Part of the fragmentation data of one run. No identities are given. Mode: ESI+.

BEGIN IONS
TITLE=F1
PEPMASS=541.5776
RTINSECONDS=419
95.124 124
105.117 111
106.120 160
121.114 283
141.156 111
171.096 143
174.085 166
192.194 120
223.155 117
231.111 166
233.212 130
257.017 143
262.290 114
273.264 179
274.304 117
275.241 117
277.229 160
279.314 117
291.028 124
293.297 117
310.155 143
315.347 169
316.337 127
319.066 146
319.368 117
381.469 140
385.746 143
395.664 120
419.149 124
431.923 120
455.523 137
457.866 140
459.516 124
507.489 120
515.285 130
541.576 999
END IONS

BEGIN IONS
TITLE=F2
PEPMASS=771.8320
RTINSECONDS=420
184.156 223
229.175 262
243.091 184
265.300 190
293.301 301
319.357 184
336.411 195
337.076 201
349.285 223
375.408 234
406.407 195
410.494 206
419.076 184
419.371 195
429.325 234
445.405 190
451.398 190
462.482 184
478.922 352
501.449 218
507.480 279
522.613 184
557.551 184
563.489 229
574.991 251
625.015 346
640.275 201
649.697 195
651.718 184
659.020 179
660.017 218
687.758 273
694.697 463
735.261 229
745.057 179
771.830 999
END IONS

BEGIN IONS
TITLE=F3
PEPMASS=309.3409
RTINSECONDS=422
107.129 531
115.058 404
118.970 500
125.116 595
133.117 383
133.158 500
134.109 478
141.153 500
149.089 425
150.056 383
151.180 500
151.197 489
152.037 478
156.998 446
157.177 521
167.146 425
171.122 510
175.201 617
176.195 446
178.161 542
181.034 372
184.151 999
193.109 372
196.197 383
199.135 372
201.165 489
205.092 553
206.125 446
207.135 436
209.200 446
210.157 436
217.022 425
222.027 489
260.035 542
283.240 393
306.987 393
END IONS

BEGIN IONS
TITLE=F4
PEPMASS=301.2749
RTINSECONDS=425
100.061 563
103.097 404
107.092 298
111.125 478
113.037 701
118.977 414
124.058 436
129.128 446
131.056 468
138.166 298
139.068 425
143.032 457
149.114 330
150.156 319
155.059 521
155.156 446
159.069 999
165.037 383
174.979 361
176.994 436
185.219 521
188.105 468
198.131 361
200.948 404
206.097 436
216.952 330
217.087 414
240.284 319
244.934 393
245.184 500
262.032 372
263.155 510
265.965 393
268.118 425
268.993 372
301.277 436
END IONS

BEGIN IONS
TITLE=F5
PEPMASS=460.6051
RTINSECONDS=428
110.104 545
111.090 443
135.106 500
140.141 431
147.094 454
149.148 477
165.160 613
175.190 477
187.126 454
194.200 534
199.189 534
213.009 500
237.254 545
243.103 477
248.226 534
270.300 465
291.361 999
292.357 454
293.314 454
299.190 500
301.021 443
313.015 454
332.792 477
337.309 488
345.318 454
364.692 534
369.780 511
380.160 534
383.096 624
383.127 488
387.158 556
388.466 670
411.047 465
429.477 477
439.355 613
456.237 431
END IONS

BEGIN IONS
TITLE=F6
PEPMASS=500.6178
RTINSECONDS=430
93.116 444
131.138 434
133.148 555
144.168 404
147.154 363
154.190 454
157.153 434
165.160 474
209.225 434
215.243 434
235.238 394
236.252 999
237.254 363
241.183 464
247.206 363
252.224 474
253.256 414
265.261 394
291.359 494
313.304 434
323.028 434
324.403 363
327.339 414
329.286 373
333.348 373
344.997 414
359.401 444
361.423 373
371.321 424
374.315 404
389.449 414
403.411 434
408.395 464
439.389 424
444.452 484
486.514 464
END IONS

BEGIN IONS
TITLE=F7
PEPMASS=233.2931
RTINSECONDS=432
51.040 311
101.105 361
107.094 327
109.147 302
125.151 311
129.133 437
131.144 621
132.146 327
133.159 462
134.166 327
143.044 378
146.140 378
147.178 336
148.037 420
153.085 369
159.173 327
160.984 453
161.167 495
161.202 529
162.175 369
163.160 437
169.177 369
169.999 453
175.150 344
176.163 437
177.203 369
183.172 336
187.192 630
188.187 327
189.198 344
193.148 344
200.244 311
217.256 999
218.208 437
218.259 487
233.289 378
END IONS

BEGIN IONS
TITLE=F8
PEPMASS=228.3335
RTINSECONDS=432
87.056 463
100.051 294
105.007 315
105.986 484
109.149 326
117.026 421
124.087 326
133.119 484
139.028 999
145.164 358
146.069 53
157.053 547
165.132 326
167.033 368
171.186 841
173.120 463
180.057 568
183.196 400
185.043 379
193.109 389
199.810 63
207.092 421
208.990 147
END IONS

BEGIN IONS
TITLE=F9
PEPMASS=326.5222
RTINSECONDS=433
91.093 518
95.120 703
104.112 962
107.131 629
115.101 647
119.137 943
120.139 592
127.168 537
133.156 574
137.162 999
147.195 796
157.023 592
167.156 833
168.094 740
184.919 481
195.153 666
207.112 426
214.152 481
215.021 370
216.199 666
219.056 296
232.007 814
234.159 259
237.233 537
256.124 314
288.927 666
311.292 111
313.297 759
END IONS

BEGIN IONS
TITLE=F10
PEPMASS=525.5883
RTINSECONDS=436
149.162 177
175.216 167
186.204 249
197.182 268
205.183 249
209.200 205
221.233 229
239.267 182
253.018 163
264.820 167
277.335 239
281.301 215
293.297 253
296.257 220
304.359 397
309.342 210
324.687 215
335.364 191
337.040 215
345.375 177
389.029 277
401.490 225
410.349 220
413.455 220
413.905 239
416.431 172
429.519 163
439.430 182
476.412 268
479.506 172
490.575 177
491.038 220
522.558 167
523.068 239
523.532 234
525.582 999
END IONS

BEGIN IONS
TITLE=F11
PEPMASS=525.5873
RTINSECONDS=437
101.103 161
157.179 285
174.093 157
175.226 244
179.156 226
183.185 157
198.176 198
201.169 170
223.200 157
238.157 161
261.253 226
267.236 249
269.257 216
290.332 184
293.311 170
297.330 184
310.305 170
325.279 235
325.666 244
330.309 166
335.313 157
371.279 239
397.170 212
397.392 184
410.760 272
435.139 226
437.267 170
443.051 198
443.424 226
464.672 175
486.040 207
499.005 157
523.513 212
523.587 368
523.831 345
525.583 999
END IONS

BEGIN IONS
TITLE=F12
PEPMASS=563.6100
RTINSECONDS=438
123.096 107
152.168 157
201.163 135
217.019 112
221.206 109
260.212 109
263.239 123
272.280 143
289.045 107
289.312 143
290.234 121
291.120 104
293.302 999
294.311 261
297.368 123
319.350 140
338.067 121
342.344 107
349.355 132
351.207 115
373.026 109
376.413 129
391.392 109
392.215 123
401.454 115
434.749 126
434.981 104
449.497 123
455.501 118
457.121 121
459.533 163
467.069 138
468.059 140
493.454 107
502.519 104
561.574 112
END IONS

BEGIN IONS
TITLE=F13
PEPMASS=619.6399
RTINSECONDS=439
109.118 112
123.094 255
137.120 137
150.153 131
166.187 143
193.208 125
210.189 158
237.242 125
242.235 143
263.058 109
265.329 131
269.188 155
279.291 137
279.314 125
290.285 121
293.300 352
294.305 152
294.330 137
303.253 146
305.312 149
339.353 115
349.288 118
349.332 999
350.333 364
350.431 109
351.319 125
357.253 149
361.411 149
376.440 112
377.327 112
389.422 128
416.943 112
433.464 115
443.152 131
447.529 158
587.579 112
END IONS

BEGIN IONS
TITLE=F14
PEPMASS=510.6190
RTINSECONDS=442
95.124 302
107.131 356
121.162 302
123.091 341
135.178 356
155.078 713
156.084 418
166.136 318
183.182 372
184.153 999
211.055 310
225.209 410
234.259 294
241.173 325
253.281 318
297.042 310
297.371 333
331.236 418
336.707 287
342.985 302
343.346 318
345.378 318
351.308 271
399.393 387
403.139 426
408.355 333
419.973 318
427.080 318
452.888 403
471.420 333
486.431 418
508.542 294
508.606 279
508.768 883
510.621 449
END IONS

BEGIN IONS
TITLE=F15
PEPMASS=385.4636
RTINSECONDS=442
69.958 149
97.903 166
99.098 159
120.137 105
123.102 163
139.134 112
164.989 88
167.177 78
168.131 102
169.061 71
172.191 146
181.159 142
182.219 163
194.209 88
212.226 102
238.258 115
251.201 108
260.244 146
261.231 115
267.203 146
267.285 119
274.993 135
278.244 183
290.278 102
304.752 139
321.359 125
327.335 78
328.290 98
328.377 102
337.347 129
343.380 108
344.388 139
344.417 78
350.916 112
385.462 999
END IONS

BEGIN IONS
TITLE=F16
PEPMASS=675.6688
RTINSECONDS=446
271.260 143
275.978 149
289.042 115
289.279 173
292.330 121
305.740 125
306.356 131
307.996 146
309.336 200
310.337 118
321.326 137
335.404 109
341.406 125
343.347 112
349.331 999
350.339 161
352.401 115
362.441 121
377.387 121
388.416 197
391.459 118
392.464 143
399.401 328
400.393 131
428.418 149
439.372 143
458.459 134
547.674 112
575.063 155
593.330 125
617.637 125
620.614 128
631.796 112
672.234 152
673.597 134
673.731 222
END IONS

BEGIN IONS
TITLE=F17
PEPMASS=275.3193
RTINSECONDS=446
60.935 53
91.097 531
107.130 882
121.153 617
123.065 383
129.124 383
133.168 330
134.152 489
140.103 159
141.149 510
158.163 319
165.130 383
167.112 425
170.046 351
174.974 351
181.117 287
184.062 393
199.012 298
199.037 393
203.232 298
215.018 457
217.040 999
220.215 330
230.173 521
234.037 457
235.055 266
235.269 351
255.246 500
260.263 383
END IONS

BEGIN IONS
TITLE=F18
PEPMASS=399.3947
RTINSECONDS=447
92.093 482
99.098 689
109.112 603
113.113 896
115.131 706
121.164 775
127.092 586
133.117 810
157.130 930
159.076 844
161.075 603
169.177 758
175.097 948
177.015 741
204.201 551
239.045 999
247.001 672
247.154 569
254.271 706
258.756 723
260.180 758
261.263 517
275.155 810
277.064 827
287.264 448
291.358 672
295.316 689
313.321 551
316.143 465
326.213 620
333.312 793
335.386 758
337.241 655
345.382 500
346.908 465
395.431 569
END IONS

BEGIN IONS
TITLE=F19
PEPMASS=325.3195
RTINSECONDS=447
91.099 474
101.992 330
103.101 381
108.135 271
109.147 68
115.101 288
119.018 415
119.138 999
123.089 254
125.151 330
127.060 356
137.151 305
155.002 254
167.177 347
181.197 415
185.984 406
186.142 339
205.021 254
214.219 279
222.157 372
223.209 322
225.242 288
227.169 322
231.177 440
240.997 322
270.238 313
277.203 390
283.277 203
293.314 339
298.306 229
310.312 178
END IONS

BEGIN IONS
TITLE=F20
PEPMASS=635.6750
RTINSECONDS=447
119.011 120
136.119 99
173.164 147
191.153 99
207.190 111
210.200 120
216.758 111
219.032 114
234.259 123
241.130 123
267.317 108
296.291 111
305.312 123
309.338 839
310.284 120
310.341 135
349.332 999
349.393 114
350.336 400
352.409 132
353.692 102
355.893 147
360.428 147
361.382 108
363.021 108
367.348 123
401.486 114
463.557 120
488.562 111
540.894 108
558.694 105
572.727 105
579.487 105
580.628 117
596.607 141
635.672 184
END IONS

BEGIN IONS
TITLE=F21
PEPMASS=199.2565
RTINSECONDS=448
98.001 356
107.034 261
121.004 339
123.001 339
124.003 391
131.060 243
133.124 417
141.019 330
153.021 408
157.027 391
157.056 408
158.030 400
161.032 261
167.007 278
167.033 313
169.035 130
173.120 43
175.047 999
194.989 200
END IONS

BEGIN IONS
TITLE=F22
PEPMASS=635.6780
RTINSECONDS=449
133.145 306
179.193 353
181.168 273
235.243 293
251.280 253
258.126 253
263.242 326
283.250 306
293.038 260
309.267 273
309.337 739
310.344 266
311.384 513
318.707 293
331.323 300
337.350 286
349.332 999
349.360 246
350.335 633
357.392 273
360.288 253
363.351 280
374.461 320
383.189 246
399.391 246
401.291 286
405.400 300
449.531 313
467.010 260
478.204 286
537.460 266
554.337 253
575.631 293
632.717 273
633.654 320
633.725 280
END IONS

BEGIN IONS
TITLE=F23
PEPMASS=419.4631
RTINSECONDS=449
93.108 370
117.001 310
119.150 284
121.145 353
159.183 439
185.219 413
187.232 413
200.232 250
203.172 310
233.221 396
263.284 344
273.342 276
274.109 284
287.322 310
289.268 413
291.354 301
303.024 336
303.301 388
307.385 388
308.209 370
309.256 258
309.338 930
310.345 405
319.350 276
328.763 327
353.359 215
357.430 215
359.344 276
359.427 319
360.371 276
360.421 284
361.389 258
369.053 353
417.374 319
417.435 224
419.461 999
END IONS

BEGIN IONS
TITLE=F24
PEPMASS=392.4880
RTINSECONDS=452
108.093 150
122.133 131
131.142 140
150.152 127
163.145 124
164.179 170
174.148 131
177.168 121
179.142 160
198.218 131
203.226 127
211.243 180
213.183 131
219.227 118
237.211 180
253.218 137
254.017 134
255.243 127
259.153 137
262.090 153
262.294 999
276.313 441
277.318 219
293.304 134
307.280 134
309.311 160
319.240 121
321.388 134
325.293 176
333.243 147
343.347 121
347.323 153
351.274 147
359.367 140
370.362 150
390.471 147
END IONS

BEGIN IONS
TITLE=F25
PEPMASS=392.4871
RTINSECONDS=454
91.961 152
108.083 135
116.017 135
119.140 156
122.113 207
130.091 135
137.143 163
137.183 135
142.136 146
145.166 139
149.097 213
154.151 146
171.223 142
174.169 142
191.187 173
196.052 142
203.158 180
203.201 180
209.163 149
236.268 135
247.220 159
253.259 156
262.292 999
263.300 264
276.319 142
279.228 166
283.247 146
291.290 139
317.347 142
331.406 156
337.358 166
344.351 152
373.406 278
374.461 139
378.997 200
390.430 227
END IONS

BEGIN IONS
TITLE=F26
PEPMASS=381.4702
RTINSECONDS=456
91.095 302
99.096 369
105.113 294
109.145 386
113.041 336
115.120 302
119.140 470
121.160 999
123.096 369
125.147 294
132.143 285
133.161 487
135.134 353
135.175 319
137.155 260
147.179 311
149.196 302
150.129 369
151.101 453
151.182 277
171.191 437
172.194 269
175.168 369
180.977 277
181.200 311
189.207 336
190.243 302
200.162 344
223.265 327
248.235 294
287.271 319
287.355 277
299.238 269
321.351 319
322.370 277
323.368 285
END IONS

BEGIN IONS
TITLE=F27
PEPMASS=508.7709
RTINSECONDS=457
112.076 187
123.094 162
139.136 211
153.122 162
155.074 203
177.171 207
184.154 150
185.160 146
191.191 223
195.131 191
199.079 142
200.221 191
209.252 162
221.203 154
223.182 215
235.238 154
237.211 154
237.251 142
247.176 244
249.249 146
273.049 162
273.266 150
275.281 179
279.348 175
295.237 166
295.309 146
323.032 215
337.401 175
343.321 166
349.162 223
405.324 166
432.821 256
477.573 171
493.604 154
506.552 158
508.773 999
END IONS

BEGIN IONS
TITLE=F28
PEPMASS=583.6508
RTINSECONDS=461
101.097 335
117.139 316
169.159 278
238.984 266
251.163 247
302.141 386
302.297 266
302.335 234
303.308 285
305.294 259
307.353 259
317.358 285
331.359 272
335.339 278
357.384 221
401.227 335
404.315 266
405.440 272
413.403 285
422.436 234
471.502 272
476.086 259
481.002 285
494.993 272
505.867 285
531.666 310
541.547 253
547.534 221
553.540 310
555.495 259
565.495 266
567.522 322
580.617 247
581.098 228
581.641 234
583.653 999
END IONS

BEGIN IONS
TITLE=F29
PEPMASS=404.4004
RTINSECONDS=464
91.101 836
105.034 754
111.129 876
113.068 734
134.155 999
140.178 693
162.208 978
181.186 836
203.795 856
206.134 734
213.253 836
221.203 856
234.284 836
235.235 897
242.179 652
255.262 958
265.141 917
277.219 734
289.340 938
291.365 917
292.254 754
293.366 652
295.302 673
299.286 754
301.325 897
302.352 632
317.312 795
328.380 652
334.341 652
335.336 693
345.386 775
347.423 713
355.378 652
389.370 673
389.461 836
402.392 754
END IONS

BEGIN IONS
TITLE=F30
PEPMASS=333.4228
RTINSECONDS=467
95.134 171
119.137 192
123.133 137
136.170 196
136.882 175
147.101 205
149.089 124
152.138 149
152.170 149
153.090 196
174.187 213
177.073 141
182.192 166
183.193 132
187.066 166
189.179 230
195.172 230
199.088 158
206.260 239
224.226 999
229.076 158
231.132 158
243.209 128
249.067 205
249.284 260
251.296 145
252.294 192
258.967 192
269.267 188
280.273 141
285.301 162
301.909 239
303.322 128
305.350 145
312.374 120
331.355 346
END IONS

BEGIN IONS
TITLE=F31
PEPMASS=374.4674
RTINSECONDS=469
115.124 654
131.142 809
133.027 620
133.044 741
133.158 568
135.139 758
139.075 482
161.062 620
179.142 689
180.028 809
191.114 620
206.171 758
212.199 758
213.055 603
218.208 775
219.212 861
228.284 706
241.201 603
242.176 792
250.228 775
268.105 930
277.269 654
289.251 413
301.235 964
306.350 654
307.849 999
311.328 689
315.329 568
317.305 758
317.347 551
319.226 603
319.318 482
331.367 448
358.394 517
END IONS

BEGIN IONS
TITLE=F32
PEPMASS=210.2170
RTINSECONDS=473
97.036 254
116.014 377
124.058 403
126.039 315
135.053 456
135.139 368
142.018 438
146.074 377
147.123 70
147.151 350
147.178 368
148.177 500
151.028 333
156.199 491
157.183 999
158.110 333
167.169 438
167.991 298
179.943 219
186.204 377
197.104 473
207.221 394
END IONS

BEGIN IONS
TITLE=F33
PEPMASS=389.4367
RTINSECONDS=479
97.921 347
119.122 530
133.158 479
195.058 245
208.237 439
213.175 265
221.179 377
226.240 428
231.207 326
234.140 510
237.187 377
239.162 418
241.183 387
259.035 337
273.059 265
277.269 367
288.240 316
289.340 347
291.164 275
305.270 306
331.356 357
333.268 367
333.312 449
343.341 999
343.421 459
343.764 265
344.340 367
345.426 306
347.349 367
361.372 449
368.049 602
370.328 296
387.362 418
387.417 306
END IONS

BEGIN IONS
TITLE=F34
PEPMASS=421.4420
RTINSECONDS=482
97.106 300
111.056 353
119.137 353
125.114 300
153.120 999
154.118 263
155.123 398
171.139 781
172.139 278
207.195 263
219.159 270
223.010 346
235.284 360
241.000 315
249.230 323
251.264 346
271.138 346
275.277 293
291.353 278
301.308 330
307.336 308
309.274 376
313.349 255
321.352 293
325.350 255
327.051 300
335.369 398
338.364 293
343.372 300
361.397 270
364.377 263
365.369 338
419.447 323
419.462 466
419.471 368
421.441 481
END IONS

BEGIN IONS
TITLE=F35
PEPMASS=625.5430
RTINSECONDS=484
108.135 233
139.139 216
176.917 216
186.199 301
197.180 250
251.242 301
262.874 363
267.236 244
293.308 216
305.767 238
307.248 272
313.332 221
317.347 290
327.335 216
332.727 227
333.054 278
334.341 227
335.368 261
343.342 607
346.204 238
349.365 500
351.337 261
353.344 244
390.270 244
399.379 250
482.492 221
532.469 267
538.499 500
540.519 267
565.492 233
581.538 221
607.523 221
622.693 329
623.546 324
623.674 233
625.546 999
END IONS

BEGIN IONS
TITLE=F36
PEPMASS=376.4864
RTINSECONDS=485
105.011 631
106.120 736
111.092 841
112.025 789
122.148 561
130.001 508
131.076 421
134.148 701
135.127 683
159.193 736
169.084 561
173.088 508
175.139 526
189.185 894
193.161 701
207.124 631
238.209 508
246.201 543
249.259 754
252.221 754
261.202 438
261.260 596
263.236 701
283.240 579
305.298 999
307.217 491
312.286 508
313.216 876
319.331 473
325.325 579
333.301 701
335.383 491
349.344 631
360.417 561
363.374 701
374.399 631
END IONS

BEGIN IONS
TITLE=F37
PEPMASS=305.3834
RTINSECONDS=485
94.115 489
97.112 478
99.017 414
101.117 531
105.116 999
106.122 159
107.133 510
115.105 436
117.123 489
121.157 414
125.047 244
132.008 425
133.016 553
133.157 606
145.157 414
147.180 425
157.168 340
165.134 468
173.222 393
179.181 202
185.195 298
185.214 446
187.227 457
200.190 287
213.172 446
214.254 393
221.221 457
229.181 425
241.297 298
248.273 96
261.269 319
275.234 351
END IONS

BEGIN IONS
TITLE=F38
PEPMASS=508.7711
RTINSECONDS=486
105.111 84
111.090 94
173.169 136
179.220 99
182.168 104
195.086 87
197.167 89
215.243 89
225.216 116
235.162 124
241.168 94
243.236 92
269.832 156
309.352 84
315.290 161
337.369 109
338.397 121
342.393 99
344.384 92
359.382 84
361.392 109
370.278 89
392.365 104
397.365 116
405.392 82
407.435 116
416.423 92
435.023 94
445.518 92
447.480 89
469.556 92
479.567 84
505.558 94
506.542 84
506.602 89
508.776 999
END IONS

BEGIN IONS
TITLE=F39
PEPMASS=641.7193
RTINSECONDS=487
127.031 311
135.160 317
166.169 295
175.208 226
177.227 258
186.200 317
191.847 252
201.991 231
221.253 215
238.221 204
249.221 269
269.267 215
273.806 220
289.042 215
289.065 258
291.048 252
295.275 193
333.381 338
383.388 242
406.447 204
431.509 220
448.329 215
456.479 274
505.585 226
518.716 199
530.761 226
579.132 199
584.667 231
598.203 199
614.574 215
619.697 204
625.582 199
638.711 978
639.555 338
639.716 457
641.727 999
END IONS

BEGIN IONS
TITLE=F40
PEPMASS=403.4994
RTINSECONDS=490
92.911 203
135.100 220
150.882 231
153.120 277
171.140 226
171.211 260
179.188 215
190.142 265
207.116 237
209.180 203
213.210 231
229.260 327
235.247 231
238.215 237
248.279 198
271.211 186
275.304 181
281.301 198
289.299 186
293.336 231
294.352 237
295.320 203
316.253 220
318.277 243
319.336 898
324.379 192
325.376 192
337.354 615
338.354 406
346.345 215
347.346 237
349.404 316
355.364 198
360.429 186
388.437 231
403.494 999
END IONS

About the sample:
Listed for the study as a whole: Acropora, Porites
MS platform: maXis
Transect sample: D
Method: maXis qTOF positive mode
Setting: Vostok island
Material: coral or algae tissue disc
Extract: 70% methanol
Study: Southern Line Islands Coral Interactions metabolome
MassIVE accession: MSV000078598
